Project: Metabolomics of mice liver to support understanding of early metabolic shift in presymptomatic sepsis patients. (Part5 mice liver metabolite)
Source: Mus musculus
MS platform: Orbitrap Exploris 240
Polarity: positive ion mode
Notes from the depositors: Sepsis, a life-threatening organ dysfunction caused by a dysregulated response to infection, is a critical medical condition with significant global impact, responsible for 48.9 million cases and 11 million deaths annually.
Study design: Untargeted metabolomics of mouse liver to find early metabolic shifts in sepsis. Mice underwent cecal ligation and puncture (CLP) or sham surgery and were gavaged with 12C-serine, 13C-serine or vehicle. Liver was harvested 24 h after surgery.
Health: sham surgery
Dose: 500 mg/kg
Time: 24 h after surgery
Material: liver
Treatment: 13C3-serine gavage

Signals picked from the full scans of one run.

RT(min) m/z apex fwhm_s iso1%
3.18 118.086 8.9e5 15 -
3.18 69.045 4.1e5 72 -
3.18 74.096 2.2e5 28 -
3.21 117.959 1.6e6 21 -
3.27 306.159 3.5e5 5 13
3.30 191.103 8.3e5 5 8
3.33 139.050 3.3e5 5 6
3.34 112.051 6.9e5 4 5
3.34 244.093 4.0e5 4 10
3.34 278.117 3.5e5 5 12
3.36 74.096 2.2e5 14 -
3.37 251.106 5.4e5 5 9
3.38 89.964 7.4e5 17 -
3.39 286.122 8.5e5 6 13
3.44 89.964 7.4e5 8 -
3.49 246.145 5.1e5 5 10
3.51 264.873 3.1e5 109 -
3.52 118.086 8.4e5 8 -
3.52 201.087 3.1e5 5 10
3.52 176.972 2.3e5 133 -
3.55 175.108 6.4e5 5 8
3.55 205.118 2.4e5 4 11
3.55 72.081 2.2e5 6 -
3.57 107.070 1.9e5 7 -
3.59 177.956 1.6e5 121 -
3.61 221.113 1.9e5 5 -
3.64 117.959 1.5e6 14 -
3.64 89.964 7.5e5 18 -
3.64 263.889 2.5e5 108 -
3.68 136.062 7.7e5 5 7
3.77 246.145 1.1e6 5 11
3.78 86.096 9.2e5 2 -
3.78 208.653 2.1e5 6 29
3.82 69.070 2.4e5 3 8
3.83 232.027 3.9e5 5 8
3.85 116.107 4.6e5 5 8
3.87 74.096 1.9e5 11 7
3.91 218.139 1.4e6 6 11
3.94 232.129 1.9e5 5 -
3.96 117.959 1.5e6 17 -
3.96 89.964 7.5e5 9 -
3.96 69.045 3.9e5 10 -
3.96 135.969 3.9e5 23 3
3.98 96.159 1.2e6 2 -
3.99 97.162 1.8e5 3 -
4.01 236.096 1.8e5 7 22
4.02 242.089 4.1e5 5 6
4.03 189.123 9.4e5 4 9
4.03 150.055 2.6e5 3 -
4.04 141.158 1.3e6 5 4
4.04 95.153 7.3e5 5 4
4.04 191.103 2.8e5 5 10
4.07 74.096 1.9e5 3 -
4.07 140.152 1.7e5 5 -
4.08 260.172 1.6e6 6 11
4.08 117.959 1.4e6 3 -
4.08 150.055 7.2e5 3 10
4.10 118.086 1.1e6 53 -
4.10 168.066 7.8e5 7 9
4.12 89.964 6.8e5 18 -
4.12 86.096 6.3e5 2 -
4.12 69.045 4.6e5 11 -
4.13 117.959 1.5e6 6 -
4.16 384.188 3.3e5 6 19
4.19 232.027 1.1e6 6 7
4.19 448.210 6.1e5 4 19
4.19 578.297 3.9e5 5 31
4.19 763.311 3.4e5 5 63
4.19 363.121 3.3e5 4 17
4.19 502.130 2.5e5 5 55
4.19 162.956 2.3e5 116 -
4.19 894.406 1.7e5 3 47
4.19 633.224 1.6e5 4 38
4.20 447.202 7.1e5 5 -
4.20 317.116 5.6e5 5 14
4.20 317.182 5.1e5 5 16
4.20 345.224 4.7e5 5 17
4.20 474.667 2.6e5 3 73
4.20 277.024 1.7e5 6 -
4.20 362.113 1.7e5 6 -
4.20 154.084 1.6e5 5 -
4.22 221.095 2.5e5 4 12
4.23 237.090 2.4e5 4 11
4.24 143.082 4.2e5 3 -
4.24 367.143 3.0e5 3 22
4.24 265.112 1.6e5 5 -
4.25 74.096 4.3e5 8 -
4.27 143.118 5.4e5 3 -
4.27 268.140 3.5e5 4 14
4.27 126.091 2.3e5 3 -
4.27 355.172 1.6e5 3 -
4.28 138.043 6.8e5 4 6
4.28 140.056 3.4e5 5 -
4.28 141.059 2.0e5 4 -
4.29 295.066 1.3e6 4 12
4.29 90.055 7.4e5 4 -
4.29 175.002 4.2e5 4 -
4.29 132.066 4.0e5 4 6
4.29 236.971 2.5e5 4 -
4.29 118.966 1.7e5 43 -
4.29 114.055 1.7e5 4 -
4.30 69.045 4.2e5 6 7
4.31 232.129 1.3e6 4 13
4.31 335.006 5.0e5 5 11
4.32 117.959 1.4e6 20 2
4.32 382.717 2.1e5 2 -
4.35 89.964 4.9e5 26 -
4.35 263.889 1.9e5 7 -
4.35 148.977 1.9e5 55 -
4.36 69.045 4.4e5 7 -
4.36 319.140 2.9e5 4 -
4.36 317.193 2.1e5 3 -
4.36 345.250 2.0e5 2 -
4.37 146.118 4.3e5 9 8
4.38 167.091 6.2e5 10 6
4.38 262.128 5.0e5 2 -
4.38 152.107 4.7e5 7 9
4.38 202.071 2.1e5 4 -
4.40 246.145 9.7e5 3 12
4.40 228.098 8.4e5 3 -
4.40 228.134 3.0e5 3 17
4.40 250.080 2.8e5 3 -
4.40 229.118 2.6e5 3 -
4.40 264.101 2.1e5 3 -
4.40 200.128 1.9e5 3 -
4.40 342.624 1.7e5 2 -
4.40 226.082 1.6e5 3 -
4.41 86.096 9.2e5 8 -
4.41 403.230 7.7e5 3 18
4.41 123.044 6.5e5 3 -
4.41 269.113 3.6e5 3 -
4.41 204.063 2.3e5 3 -
4.41 318.120 1.9e5 3 -
4.41 349.632 1.7e5 3 -
4.41 201.123 1.6e5 3 -
4.42 395.233 1.1e6 3 45
4.42 189.073 5.9e5 8 6
4.42 472.749 5.2e5 2 42
4.42 147.044 5.2e5 3 -
4.42 282.006 4.5e5 3 -
4.42 119.049 2.8e5 3 -
4.43 289.151 7.0e5 3 -
4.43 187.108 5.2e5 3 -
4.43 272.124 1.9e5 3 -
4.44 205.118 7.8e5 3 12
4.44 134.081 2.3e5 3 -
4.44 230.125 1.7e5 2 -
4.45 158.154 1.6e6 3 9
4.45 207.080 7.4e5 3 -
4.45 258.181 4.6e5 3 -
4.45 233.113 3.7e5 3 -
4.47 345.225 6.4e5 3 -
4.47 104.053 5.7e5 3 -
4.47 202.119 3.0e5 5 8
4.48 269.161 1.4e6 4 13
4.48 258.108 1.4e6 3 -
4.48 126.066 1.1e6 3 -
4.48 290.182 6.5e5 3 -
4.48 304.139 5.8e5 3 -
4.49 204.087 1.5e6 3 14
4.49 236.113 9.0e5 3 16
4.49 186.076 5.8e5 3 14
4.49 258.095 3.4e5 3 -
4.49 126.055 1.8e5 3 -
4.50 318.177 7.7e5 3 -
4.50 186.124 5.2e5 3 -
4.50 116.071 3.2e5 20 -
4.50 388.256 3.0e5 3 -
4.50 407.208 1.6e5 3 -
4.50 372.247 1.6e5 3 -
4.51 309.592 1.6e6 3 33
4.51 617.172 1.5e6 3 -
4.51 292.685 1.5e6 2 -
4.51 618.176 9.9e5 3 49
4.51 217.118 8.2e5 3 8
4.51 331.234 7.3e5 2 -
4.51 227.103 7.2e5 3 12
4.51 669.084 4.1e5 3 61
4.51 667.078 3.8e5 3 -
4.51 310.596 3.8e5 3 -
4.51 130.050 3.1e5 3 -
4.51 295.129 3.1e5 3 -
4.51 450.238 2.8e5 2 -
4.51 668.081 2.8e5 3 -
4.51 389.215 2.4e5 3 -
4.51 245.113 1.9e5 3 -
4.52 249.108 7.1e5 3 -
4.52 289.151 2.8e5 3 -
4.52 85.028 2.0e5 3 -
4.52 102.091 1.7e5 3 -
4.53 377.197 1.6e6 3 15
4.53 371.113 1.2e6 3 22
4.53 282.120 1.2e6 3 10
4.53 214.634 2.5e5 3 -
4.54 204.134 6.9e5 3 -
4.54 389.240 2.9e5 3 -
4.54 213.134 2.3e5 5 -
4.56 276.101 1.8e6 4 10
4.56 187.108 1.1e6 3 -
4.56 118.086 9.3e5 6 -
